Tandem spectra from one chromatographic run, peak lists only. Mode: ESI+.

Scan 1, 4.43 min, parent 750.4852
750.4893 ... 100
748.2454 ... 7
747.3272 ... 8
734.4561 ... 7
734.3697 ... 8
733.4629 ... 10
707.1786 ... 7
634.3829 ... 8
630.1843 ... 7
595.2804 ... 11
595.1755 ... 8
551.6447 ... 6
529.3573 ... 9
494.5984 ... 6
463.1589 ... 6
437.2391 ... 7
385.1012 ... 8
281.2108 ... 7
262.8428 ... 6
257.0940 ... 6
243.1747 ... 7
242.0208 ... 7
237.1378 ... 7
219.1145 ... 8
216.1076 ... 6
201.1337 ... 8
198.0917 ... 6
197.1323 ... 6
177.1194 ... 15
145.1137 ... 6
144.1099 ... 11
143.1075 ... 81
133.0828 ... 13
127.1152 ... 11
95.0835 ... 7
89.0572 ... 7

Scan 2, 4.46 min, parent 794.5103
794.5052 ... 100
792.5199 ... 10
792.4585 ... 16
777.4810 ... 14
775.0080 ... 10
753.2703 ... 11
751.2654 ... 9
713.4081 ... 10
696.6933 ... 9
690.2487 ... 10
681.2611 ... 12
632.2447 ... 10
614.2898 ... 11
614.0279 ... 11
590.2216 ... 9
518.9022 ... 12
517.6644 ... 10
515.2870 ... 9
439.0871 ... 9
425.2191 ... 11
411.2644 ... 11
401.1733 ... 9
385.0741 ... 9
367.2935 ... 9
355.2593 ... 11
299.1652 ... 9
286.9225 ... 10
227.1452 ... 9
199.1001 ... 10
195.0665 ... 10
177.1125 ... 9
165.0928 ... 10
144.1102 ... 18
143.1082 ... 53
123.1187 ... 12
99.0829 ... 9

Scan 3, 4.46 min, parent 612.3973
612.3922 ... 92
610.8624 ... 12
610.3634 ... 11
598.3297 ... 17
594.0051 ... 14
587.2471 ... 10
585.2827 ... 11
578.3562 ... 12
557.4946 ... 13
552.0284 ... 15
545.1556 ... 10
537.2441 ... 16
456.3138 ... 13
455.3277 ... 10
405.0718 ... 10
373.9638 ... 10
337.1559 ... 11
324.6993 ... 10
295.1648 ... 11
292.1631 ... 10
289.1617 ... 16
243.1577 ... 18
227.1695 ... 21
225.1501 ... 100
222.1413 ... 11
217.1084 ... 10
213.1536 ... 10
199.1382 ... 14
166.0970 ... 10
133.0853 ... 28
131.0744 ... 10
124.0836 ... 19
103.0377 ... 13
89.0613 ... 18
87.0458 ... 23
79.9829 ... 12

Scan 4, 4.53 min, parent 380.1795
380.1765 ... 100
363.2743 ... 15
362.2878 ... 14
358.1941 ... 16
342.6505 ... 14
339.1125 ... 16
330.1667 ... 17
324.1980 ... 23
324.0529 ... 16
322.1184 ... 14
319.1541 ... 41
305.2451 ... 16
301.2225 ... 14
293.1386 ... 17
279.1252 ... 24
255.1428 ... 16
253.1173 ... 15
248.9181 ... 14
243.1734 ... 28
241.1450 ... 18
229.0385 ... 17
223.1271 ... 14
215.1391 ... 14
181.1627 ... 19
178.0996 ... 20
177.0884 ... 16
159.1164 ... 18
156.0788 ... 16
149.0954 ... 30
124.1205 ... 15
123.1170 ... 14
122.1064 ... 18
121.0980 ... 21
111.0747 ... 14
105.0705 ... 15
93.0716 ... 33

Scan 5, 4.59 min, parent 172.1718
172.1714 ... 100
150.0163 ... 10
149.9388 ... 4
145.1049 ... 3
143.9679 ... 4
84.9979 ... 4

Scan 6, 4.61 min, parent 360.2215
358.2270 ... 80
347.1847 ... 100
342.1530 ... 61
342.0941 ... 61
341.2214 ... 71
336.1607 ... 51
335.8635 ... 47
332.1092 ... 61
325.1188 ... 51
299.2087 ... 69
299.1804 ... 45
299.0800 ... 49
277.2215 ... 47
272.1667 ... 59
271.2383 ... 47
241.1397 ... 51
230.9347 ... 67
225.1543 ... 51
223.0446 ... 51
222.0898 ... 51
203.1828 ... 51
202.0759 ... 53
201.9472 ... 47
200.1214 ... 86
190.1007 ... 57
179.1404 ... 61
168.9618 ... 63
165.1567 ... 67
149.1309 ... 61
145.1029 ... 43
135.1158 ... 63
123.1212 ... 43
121.1038 ... 86
107.0494 ... 47
95.0504 ... 88
93.0734 ... 43

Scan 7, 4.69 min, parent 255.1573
255.1610 ... 100
251.0627 ... 4
243.9006 ... 6
240.1232 ... 8
239.1656 ... 8
237.2476 ... 5
232.9305 ... 5
231.1214 ... 9
227.1318 ... 5
222.1100 ... 5
214.2039 ... 4
205.1130 ... 3
198.0757 ... 5
187.0313 ... 5
177.1319 ... 5
177.0069 ... 3
161.1334 ... 4
150.0244 ... 6
147.1113 ... 5
134.9976 ... 6
129.0763 ... 8
117.0763 ... 3
116.0701 ... 13
98.9683 ... 3
81.0683 ... 6

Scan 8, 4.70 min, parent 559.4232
559.4243 ... 21
557.8381 ... 12
557.2985 ... 49
556.3332 ... 9
543.4025 ... 12
542.3958 ... 30
541.3907 ... 90
527.2844 ... 9
511.1421 ... 10
497.3094 ... 11
487.3461 ... 10
472.7869 ... 9
437.2024 ... 12
377.1167 ... 9
358.6709 ... 13
349.2579 ... 12
338.6567 ... 10
325.1655 ... 12
305.1621 ... 10
291.2110 ... 16
282.6859 ... 9
255.0822 ... 9
251.1870 ... 21
249.1313 ... 12
233.1752 ... 16
203.1187 ... 10
176.1383 ... 21
175.1349 ... 100
174.0921 ... 9
174.0692 ... 9
162.1169 ... 10
133.0953 ... 9
129.0716 ... 9
117.0926 ... 70
90.0622 ... 10
89.0595 ... 13

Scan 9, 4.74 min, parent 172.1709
172.1718 ... 100
145.1030 ... 3
117.0714 ... 3
109.0980 ... 5
88.0760 ... 11
84.9661 ... 5

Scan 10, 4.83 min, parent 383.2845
381.1884 ... 1
366.2558 ... 4
365.2553 ... 13
172.1425 ... 13
171.1389 ... 100
133.0865 ... 1

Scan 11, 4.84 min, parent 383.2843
366.2576 ... 4
365.2548 ... 16
172.1426 ... 11
171.1390 ... 100
133.0874 ... 2
89.0609 ... 1

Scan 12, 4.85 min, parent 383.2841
366.2601 ... 3
365.2543 ... 15
172.1422 ... 14
171.1392 ... 100
133.0863 ... 1
89.0593 ... 1

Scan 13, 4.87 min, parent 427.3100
427.3117 ... 3
410.2841 ... 6
409.2801 ... 20
177.1127 ... 1
173.1439 ... 1
172.1424 ... 13
171.1390 ... 100
133.0868 ... 2
89.0596 ... 2

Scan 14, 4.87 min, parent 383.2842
366.2592 ... 2
365.2526 ... 13
172.1435 ... 11
171.1389 ... 100
133.0858 ... 1

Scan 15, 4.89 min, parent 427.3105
427.3073 ... 2
410.2836 ... 4
409.2797 ... 15
172.1429 ... 11
171.1393 ... 100
133.0865 ... 2
89.0602 ... 1

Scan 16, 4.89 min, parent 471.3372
471.3353 ... 4
469.2058 ... 1
455.3090 ... 1
454.3097 ... 5
453.3069 ... 18
177.1132 ... 2
173.1444 ... 1
172.1426 ... 12
171.1391 ... 100
133.0875 ... 3
89.0603 ... 3

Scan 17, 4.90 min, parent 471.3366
471.3374 ... 4
454.3104 ... 5
453.3062 ... 17
303.2164 ... 1
177.1124 ... 1
172.1424 ... 11
171.1391 ... 100
133.0867 ... 3
89.0602 ... 2

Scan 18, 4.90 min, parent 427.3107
427.3119 ... 2
410.2802 ... 5
409.2808 ... 15
177.1129 ... 2
172.1429 ... 12
171.1392 ... 100
133.0857 ... 2
89.0610 ... 2

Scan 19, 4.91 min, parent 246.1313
246.1311 ... 100
243.9008 ... 4
235.0844 ... 4
234.0862 ... 4
233.0718 ... 8
231.0632 ... 3
225.0644 ... 6
207.0569 ... 12
198.1271 ... 4
185.1331 ... 3
184.0849 ... 3
183.0778 ... 13
181.0410 ... 8
171.1391 ... 14
163.0295 ... 8
161.0677 ... 4
145.0151 ... 3
124.0896 ... 9

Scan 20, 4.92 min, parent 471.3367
471.3364 ... 4
454.3105 ... 5
453.3067 ... 19
303.2186 ... 1
177.1137 ... 2
172.1422 ... 11
171.1390 ... 100
133.0864 ... 3
89.0607 ... 2

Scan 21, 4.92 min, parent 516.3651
516.3654 ... 1
514.3582 ... 23
498.3367 ... 4
497.3319 ... 18
303.2184 ... 1
177.1132 ... 2
172.1424 ... 11
171.1392 ... 100
133.0871 ... 4
89.0601 ... 4

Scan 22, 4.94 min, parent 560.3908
560.3909 ... 4
558.3854 ... 58
543.3641 ... 2
542.3623 ... 7
541.3588 ... 27
303.2170 ... 2
215.1660 ... 1
177.1128 ... 3
172.1425 ... 11
171.1390 ... 100
133.0865 ... 5
89.0603 ... 5

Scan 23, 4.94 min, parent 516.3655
516.3638 ... 2
514.3589 ... 27
499.3370 ... 1
498.3366 ... 5
497.3327 ... 20
303.2186 ... 1
221.1391 ... 1
177.1127 ... 2
172.1427 ... 10
171.1392 ... 100
133.0870 ... 4
89.0601 ... 5

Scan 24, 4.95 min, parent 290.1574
290.1579 ... 100
286.2871 ... 2
277.1055 ... 3
273.1926 ... 2
259.0899 ... 3
252.0862 ... 7
251.0815 ... 11
242.2508 ... 9
233.0705 ... 5
233.0441 ... 2
227.1012 ... 10
223.0736 ... 2
209.0237 ... 2
207.0573 ... 11
205.0915 ... 5
205.0341 ... 2
196.0842 ... 2
196.0634 ... 2
189.0450 ... 4
183.0788 ... 4
181.0308 ... 2
177.1282 ... 2
175.0749 ... 2
174.0723 ... 15
171.1388 ... 17
163.0318 ... 6
161.0672 ... 5
153.0584 ... 2
152.0618 ... 3
146.1579 ... 3
140.0605 ... 2
124.0882 ... 2
118.0687 ... 2
117.0662 ... 3
116.0711 ... 2
86.0579 ... 2

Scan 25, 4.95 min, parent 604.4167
604.4163 ... 5
602.4114 ... 78
587.3903 ... 2
586.3873 ... 7
585.3848 ... 24
303.2164 ... 2
221.1393 ... 1
215.1655 ... 1
177.1130 ... 4
173.1448 ... 1
172.1425 ... 11
171.1391 ... 100
133.0870 ... 7
89.0604 ... 6

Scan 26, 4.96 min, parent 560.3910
560.3901 ... 2
558.3852 ... 41
543.3651 ... 1
542.3610 ... 5
541.3588 ... 19
303.2197 ... 1
177.1131 ... 2
172.1428 ... 11
171.1392 ... 100
133.0866 ... 5
89.0600 ... 5

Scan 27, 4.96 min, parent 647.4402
647.4405 ... 22
631.4183 ... 1
630.4147 ... 5
629.4094 ... 14
303.2196 ... 1
215.1653 ... 1
177.1120 ... 2
172.1427 ... 8
171.1391 ... 100
133.0867 ... 7
89.0603 ... 6

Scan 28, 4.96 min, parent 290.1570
290.1589 ... 100
286.0846 ... 2
277.0938 ... 8
277.0413 ... 3
268.1483 ... 3
265.0453 ... 3
263.0646 ... 2
251.1908 ... 2
251.0829 ... 12
242.2523 ... 2
234.0747 ... 2
233.1388 ... 4
233.0691 ... 9
227.1093 ... 3
218.1019 ... 4
211.0540 ... 2
208.0449 ... 2
207.0567 ... 13
189.0422 ... 2
187.0282 ... 3
183.0762 ... 3
181.0461 ... 3
174.9911 ... 3
174.0754 ... 10
174.0027 ... 2
171.1369 ... 21
163.0281 ... 6
162.0742 ... 3
161.0673 ... 5
161.0107 ... 2
152.0539 ... 4
137.1320 ... 3
135.1193 ... 2
123.0821 ... 2
123.0468 ... 2
81.0712 ... 4

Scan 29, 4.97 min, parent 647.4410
647.4404 ... 36
631.4189 ... 2
630.4140 ... 7
629.4111 ... 22
303.2166 ... 2
221.1400 ... 1
215.1644 ... 1
177.1130 ... 4
172.1425 ... 11
171.1391 ... 100
133.0867 ... 7
89.0603 ... 7

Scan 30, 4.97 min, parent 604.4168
604.4170 ... 4
602.4115 ... 60
587.3895 ... 1
586.3879 ... 5
585.3843 ... 18
303.2190 ... 1
215.1657 ... 1
177.1130 ... 3
172.1427 ... 11
171.1392 ... 100
133.0871 ... 6
89.0604 ... 6

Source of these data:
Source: Homo sapiens
Acquired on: maXis
Study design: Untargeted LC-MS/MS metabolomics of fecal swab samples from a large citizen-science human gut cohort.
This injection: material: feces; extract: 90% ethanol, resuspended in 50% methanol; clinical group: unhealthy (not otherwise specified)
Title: AmericanGut3K dataset
